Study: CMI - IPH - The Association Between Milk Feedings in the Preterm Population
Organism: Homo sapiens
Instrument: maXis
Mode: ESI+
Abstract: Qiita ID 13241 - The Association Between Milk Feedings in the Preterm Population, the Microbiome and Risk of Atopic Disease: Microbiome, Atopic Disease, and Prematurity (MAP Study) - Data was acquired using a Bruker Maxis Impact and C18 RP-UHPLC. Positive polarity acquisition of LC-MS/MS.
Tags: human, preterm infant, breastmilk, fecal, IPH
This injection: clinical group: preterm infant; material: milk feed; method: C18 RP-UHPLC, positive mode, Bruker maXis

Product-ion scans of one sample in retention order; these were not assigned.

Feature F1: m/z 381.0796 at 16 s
381.080 (100)  346.155 (5)  249.099 (10)  235.120 (9)  217.129 (5)  156.097 (5)  155.092 (18)  110.071 (32)

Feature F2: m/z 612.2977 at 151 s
432.233 (13)  414.223 (9)  397.217 (11)  396.213 (39)  379.206 (14)  378.203 (60)  367.205 (24)  366.202 (100)  315.154 (5)  301.139 (4)  298.177 (7)  288.192 (8)  283.130 (12)  279.134 (4)  262.127 (6)  261.124 (24)  254.122 (10)  253.118 (54)  249.123 (13)  233.129 (6)  230.139 (10)  221.130 (11)  205.133 (5)  194.117 (6)  175.108 (5)  171.112 (4)  164.107 (9)  86.097 (4)

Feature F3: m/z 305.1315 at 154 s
289.104 (8)  271.098 (9)  270.125 (16)  261.118 (100)  253.092 (9)  252.111 (52)  247.120 (14)  238.116 (18)  223.121 (13)  219.109 (16)  214.115 (65)  213.116 (9)  208.084 (13)  206.113 (10)  205.111 (51)  201.105 (9)  196.103 (12)  192.101 (10)  187.102 (9)  180.102 (14)  171.061 (9)  167.073 (12)  159.090 (14)  158.067 (11)  140.983 (9)  130.051 (10)  86.097 (12)  70.066 (38)

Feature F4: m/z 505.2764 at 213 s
475.215 (20)  474.209 (87)  447.221 (5)  446.215 (30)  363.178 (49)  347.154 (10)  346.151 (51)  327.211 (10)  326.208 (46)  318.157 (11)  302.161 (5)  272.138 (6)  266.127 (19)  230.158 (17)  229.155 (100)  212.101 (6)  211.144 (11)  209.093 (6)  208.110 (6)  195.114 (5)  191.081 (25)  183.150 (20)  181.097 (8)  155.092 (6)  126.054 (6)  110.072 (25)  86.098 (10)  70.066 (21)

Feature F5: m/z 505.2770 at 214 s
476.215 (6)  475.210 (31)  474.209 (99)  447.216 (15)  446.216 (34)  364.181 (9)  363.178 (50)  347.154 (16)  346.151 (63)  329.184 (5)  328.680 (9)  327.212 (10)  326.208 (54)  318.153 (6)  302.166 (6)  266.125 (14)  230.156 (19)  229.155 (100)  211.143 (12)  209.092 (9)  191.081 (26)  183.149 (22)  181.097 (13)  155.092 (16)  116.070 (10)  110.072 (17)  86.096 (8)  70.066 (22)

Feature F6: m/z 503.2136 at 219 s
474.211 (4)  283.148 (3)  257.092 (5)  255.148 (4)  230.099 (14)  229.154 (7)  229.097 (100)  199.106 (4)  188.071 (9)  185.079 (7)  184.076 (60)  183.092 (27)  159.091 (5)  156.078 (4)  130.065 (11)  70.067 (5)

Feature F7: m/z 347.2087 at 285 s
311.138 (4)  294.133 (9)  293.126 (66)  275.117 (36)  255.114 (5)  247.138 (4)  238.132 (28)  238.106 (10)  237.101 (55)  224.053 (5)  223.048 (76)  219.091 (14)  201.150 (10)  201.079 (14)  184.083 (7)  183.069 (15)  175.081 (31)  167.021 (26)  149.013 (67)  131.002 (100)  127.112 (11)  121.033 (14)  112.991 (9)  112.029 (32)  109.103 (6)  100.990 (5)  98.975 (6)  93.022 (5)

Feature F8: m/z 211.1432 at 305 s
211.144 (4)  195.010 (6)  194.010 (12)  183.149 (4)  169.989 (3)  168.998 (9)  167.993 (100)  165.978 (16)  161.029 (4)  154.073 (9)  138.130 (6)  136.021 (7)  135.014 (19)  124.022 (11)  114.092 (5)  109.012 (4)  98.061 (7)  70.068 (4)

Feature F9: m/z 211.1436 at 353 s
211.143 (8)  194.009 (19)  167.993 (100)  165.978 (22)  157.018 (9)  154.073 (12)  138.129 (7)  137.025 (4)  136.024 (5)  135.014 (12)  131.003 (5)  124.021 (9)  123.081 (5)  109.009 (6)  105.032 (7)  98.060 (8)  86.097 (4)  70.067 (8)

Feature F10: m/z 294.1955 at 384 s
276.161 (14)  275.153 (100)  258.146 (8)  257.142 (45)  240.137 (5)  239.132 (34)  223.048 (30)  203.110 (4)  167.024 (21)  149.012 (68)  131.002 (90)  116.985 (3)  112.991 (8)  112.028 (10)  109.102 (6)  100.994 (4)  98.978 (4)  95.087 (4)  84.017 (4)

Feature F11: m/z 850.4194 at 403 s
652.345 (5)  635.339 (4)  634.336 (13)  605.328 (14)  604.325 (43)  586.313 (6)  526.313 (6)  421.274 (5)  342.308 (12)  341.306 (68)  232.081 (12)  215.075 (4)  214.071 (27)  197.063 (6)  196.061 (56)  184.060 (7)  178.049 (4)  167.053 (7)  166.050 (100)  152.071 (7)  150.056 (4)  122.060 (4)  120.045 (8)

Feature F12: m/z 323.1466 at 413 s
323.148 (12)  321.166 (5)  321.132 (6)  311.174 (5)  293.163 (37)  276.157 (13)  275.154 (100)  258.145 (8)  257.141 (66)  239.133 (35)  193.079 (5)  137.097 (9)  125.097 (5)  69.071 (6)

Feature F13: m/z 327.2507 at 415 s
327.251 (100)  325.198 (1)  325.156 (1)  304.186 (3)  294.167 (1)  293.164 (4)  279.149 (1)  276.158 (2)  275.153 (16)  258.142 (1)  257.144 (6)  251.123 (1)  240.138 (1)  239.132 (4)  237.111 (1)  183.064 (1)  167.025 (1)  157.017 (1)  147.114 (1)  139.076 (1)  131.002 (1)  123.081 (1)  123.041 (1)  113.061 (1)  109.104 (1)  97.070 (1)  85.065 (1)

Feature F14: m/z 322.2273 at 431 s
305.190 (6)  304.189 (16)  303.185 (100)  286.177 (14)  285.176 (35)  268.169 (5)  267.163 (39)  263.122 (4)  223.049 (20)  211.206 (5)  193.082 (4)  167.025 (11)  149.012 (44)  134.995 (5)  131.002 (69)  123.080 (4)  121.033 (4)  112.991 (9)  112.028 (7)  98.975 (5)  95.086 (5)  93.069 (4)  93.020 (8)  81.070 (7)

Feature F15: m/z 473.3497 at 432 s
473.344 (100)  377.222 (8)  359.213 (12)  331.230 (4)  322.722 (3)  322.223 (10)  321.196 (3)  304.188 (7)  303.185 (19)  286.178 (4)  285.175 (8)  281.128 (3)  267.161 (3)  267.121 (5)  225.072 (3)  223.051 (9)  217.126 (10)  209.081 (7)  197.079 (5)  193.085 (4)  181.083 (6)  149.013 (10)  137.059 (3)  131.002 (11)  123.079 (5)  123.041 (9)  112.030 (5)  97.066 (5)

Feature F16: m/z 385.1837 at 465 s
255.120 (5)  237.103 (3)  220.178 (13)  219.175 (100)  209.078 (3)  203.142 (10)  183.066 (7)  181.084 (3)  179.067 (4)  167.993 (5)  137.054 (4)  123.042 (10)

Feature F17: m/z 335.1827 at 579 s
335.180 (85)  333.168 (34)  277.139 (69)  275.163 (34)  161.095 (32)  142.121 (33)  135.117 (80)  123.081 (100)  123.042 (39)  121.102 (71)  98.061 (38)  97.064 (38)  93.071 (39)

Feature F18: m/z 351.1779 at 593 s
351.176 (100)  349.199 (61)  349.155 (23)  293.173 (56)  293.137 (41)  291.155 (34)  291.121 (28)  284.293 (50)  279.120 (25)  265.139 (23)  235.130 (41)  235.094 (34)  223.093 (52)  209.079 (30)  191.067 (21)  181.083 (66)  179.104 (36)  165.051 (22)  142.121 (22)  137.097 (41)  137.057 (20)  123.079 (48)  123.042 (25)  121.062 (19)  119.088 (21)  109.067 (21)  97.103 (25)  97.064 (40)

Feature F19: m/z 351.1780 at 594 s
351.180 (100)  349.277 (29)  349.192 (39)  349.166 (21)  295.151 (35)  293.137 (35)  291.231 (24)  291.193 (24)  291.162 (28)  291.121 (23)  284.296 (67)  235.129 (33)  235.095 (38)  233.114 (21)  223.093 (45)  221.111 (30)  209.079 (48)  181.086 (66)  163.112 (24)  163.073 (34)  135.116 (33)  123.117 (21)  123.081 (32)  123.042 (23)  121.064 (22)  95.087 (39)  86.097 (24)  83.087 (24)
